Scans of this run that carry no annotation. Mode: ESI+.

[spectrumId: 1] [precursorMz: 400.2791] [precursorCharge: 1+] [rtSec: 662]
m/z (Th)     RA
=========================
76.873       20
83.085       100
140.067      95
$$$$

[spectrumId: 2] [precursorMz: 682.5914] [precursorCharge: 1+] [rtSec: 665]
m/z (Th)     RA
=========================
61.011       22
89.006       54
115.021      57
135.083      14
143.018      100
413.306      5
533.335      21
$$$$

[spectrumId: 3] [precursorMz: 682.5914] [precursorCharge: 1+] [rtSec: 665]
m/z (Th)     RA
=========================
87.026       35
89.004       20
115.023      22
143.017      51
413.308      100
431.321      11
523.386      6
609.398      12
$$$$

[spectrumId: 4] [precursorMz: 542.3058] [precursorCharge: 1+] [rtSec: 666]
m/z (Th)     RA
=========================
117.090      100
159.099      29
270.316      59
327.189      59
525.408      34
$$$$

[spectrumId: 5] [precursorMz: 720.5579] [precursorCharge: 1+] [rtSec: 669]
m/z (Th)     RA
=========================
291.213      17
397.275      100
471.237      43
485.312      8
574.004      18
665.304      6
$$$$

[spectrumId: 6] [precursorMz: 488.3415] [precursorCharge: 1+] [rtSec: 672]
m/z (Th)     RA
=========================
195.096      57
281.134      100
309.150      42
453.217      77
$$$$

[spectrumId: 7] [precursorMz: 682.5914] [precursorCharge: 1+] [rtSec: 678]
m/z (Th)     RA
=========================
71.086       24
89.006       75
115.021      34
135.083      9
143.016      100
161.027      30
357.140      22
413.312      24
$$$$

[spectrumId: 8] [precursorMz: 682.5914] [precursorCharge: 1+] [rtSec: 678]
m/z (Th)     RA
=========================
85.100       17
115.021      55
143.017      100
147.081      12
298.343      19
413.309      40
431.315      13
491.373      21
563.565      15
$$$$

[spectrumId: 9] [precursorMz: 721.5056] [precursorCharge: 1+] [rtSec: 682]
m/z (Th)     RA
=========================
100.112      15
301.225      22
397.274      100
398.281      23
721.506      43
$$$$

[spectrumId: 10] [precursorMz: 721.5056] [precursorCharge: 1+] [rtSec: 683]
m/z (Th)     RA
=========================
397.272      100
398.281      16
687.417      12
703.469      8
721.509      88
$$$$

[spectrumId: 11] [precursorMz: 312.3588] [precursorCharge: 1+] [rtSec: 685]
m/z (Th)     RA
=========================
210.121      100
257.129      54
$$$$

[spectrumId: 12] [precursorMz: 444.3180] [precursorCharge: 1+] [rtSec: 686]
m/z (Th)     RA
=========================
386.668      100
$$$$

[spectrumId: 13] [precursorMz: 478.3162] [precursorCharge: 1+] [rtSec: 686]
m/z (Th)     RA
=========================
100.110      100
135.079      82
175.112      17
251.161      16
405.301      38
415.359      41
415.401      5
$$$$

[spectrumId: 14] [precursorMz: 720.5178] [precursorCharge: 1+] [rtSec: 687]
m/z (Th)     RA
=========================
121.991      72
255.213      100
299.228      60
397.282      86
471.204      38
$$$$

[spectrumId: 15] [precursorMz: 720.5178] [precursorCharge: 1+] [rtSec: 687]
m/z (Th)     RA
=========================
227.129      71
259.156      22
397.273      100
471.229      41
$$$$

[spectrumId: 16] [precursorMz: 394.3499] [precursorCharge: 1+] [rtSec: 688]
m/z (Th)     RA
=========================
89.059       19
99.040       21
177.114      28
195.122      100
209.116      24
321.171      19
377.315      14
394.349      14
$$$$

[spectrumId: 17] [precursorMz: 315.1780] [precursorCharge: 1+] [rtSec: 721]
m/z (Th)     RA
=========================
62.059       100
121.096      22
135.081      41
161.095      24
273.259      23
$$$$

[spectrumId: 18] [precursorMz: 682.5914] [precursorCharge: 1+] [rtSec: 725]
m/z (Th)     RA
=========================
115.020      27
143.017      39
413.309      100
567.334      10
611.402      5
665.636      12
$$$$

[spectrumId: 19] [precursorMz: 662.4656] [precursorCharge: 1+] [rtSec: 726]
m/z (Th)     RA
=========================
89.059       11
227.083      4
439.208      6
495.273      43
551.329      87
607.391      100
$$$$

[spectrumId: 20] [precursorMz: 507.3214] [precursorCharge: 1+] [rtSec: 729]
m/z (Th)     RA
=========================
73.062       13
76.075       18
135.077      100
173.099      16
209.113      19
238.165      48
241.154      12
251.160      14
311.726      5
$$$$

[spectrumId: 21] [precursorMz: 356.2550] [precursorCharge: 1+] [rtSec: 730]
m/z (Th)     RA
=========================
68.048       100
89.059       26
254.039      59
$$$$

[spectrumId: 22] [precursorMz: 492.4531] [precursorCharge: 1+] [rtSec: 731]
m/z (Th)     RA
=========================
71.084       11
107.048      100
149.058      24
167.067      17
195.121      23
476.408      16
$$$$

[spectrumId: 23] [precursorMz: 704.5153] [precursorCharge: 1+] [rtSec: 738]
m/z (Th)     RA
=========================
87.042       9
89.059       100
133.083      22
146.012      53
265.167      18
356.147      21
523.895      25
579.369      9
598.282      4
704.511      52
$$$$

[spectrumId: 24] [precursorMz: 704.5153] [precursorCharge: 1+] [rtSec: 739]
m/z (Th)     RA
=========================
100.111      15
252.169      34
281.179      21
353.213      16
414.307      10
416.299      18
687.490      13
704.516      100
$$$$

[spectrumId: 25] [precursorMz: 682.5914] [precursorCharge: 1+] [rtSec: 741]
m/z (Th)     RA
=========================
85.063       8
89.006       77
115.020      63
143.015      100
$$$$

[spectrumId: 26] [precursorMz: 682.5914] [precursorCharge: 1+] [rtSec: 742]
m/z (Th)     RA
=========================
89.005       42
100.113      17
115.020      12
143.017      25
159.083      32
161.092      14
371.162      38
413.308      100
462.425      8
$$$$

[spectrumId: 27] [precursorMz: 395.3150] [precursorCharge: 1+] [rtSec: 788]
m/z (Th)     RA
=========================
73.062       11
89.058       20
133.083      19
151.091      12
195.121      16
239.147      100
379.303      35
$$$$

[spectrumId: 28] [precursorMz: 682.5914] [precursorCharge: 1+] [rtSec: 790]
m/z (Th)     RA
=========================
83.086       23
89.007       28
115.018      18
143.017      100
161.027      8
183.104      14
250.987      14
413.304      16
$$$$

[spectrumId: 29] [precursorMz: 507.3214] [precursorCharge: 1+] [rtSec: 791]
m/z (Th)     RA
=========================
73.065       36
81.036       18
117.087      22
173.094      16
196.121      14
209.116      100
249.144      16
251.162      63
281.176      13
283.174      12
423.243      4
$$$$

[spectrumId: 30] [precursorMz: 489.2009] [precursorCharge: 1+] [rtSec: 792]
m/z (Th)     RA
=========================
71.087       33
133.086      13
149.022      14
221.153      28
453.221      29
489.202      100
$$$$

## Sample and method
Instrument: 6560 Q-TOF LC/MS
Preparation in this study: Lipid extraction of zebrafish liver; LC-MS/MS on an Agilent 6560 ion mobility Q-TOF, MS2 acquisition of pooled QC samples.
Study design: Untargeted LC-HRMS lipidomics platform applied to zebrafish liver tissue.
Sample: run type: pooled QC
Title: Lipidomics of zebrafish liver tissues
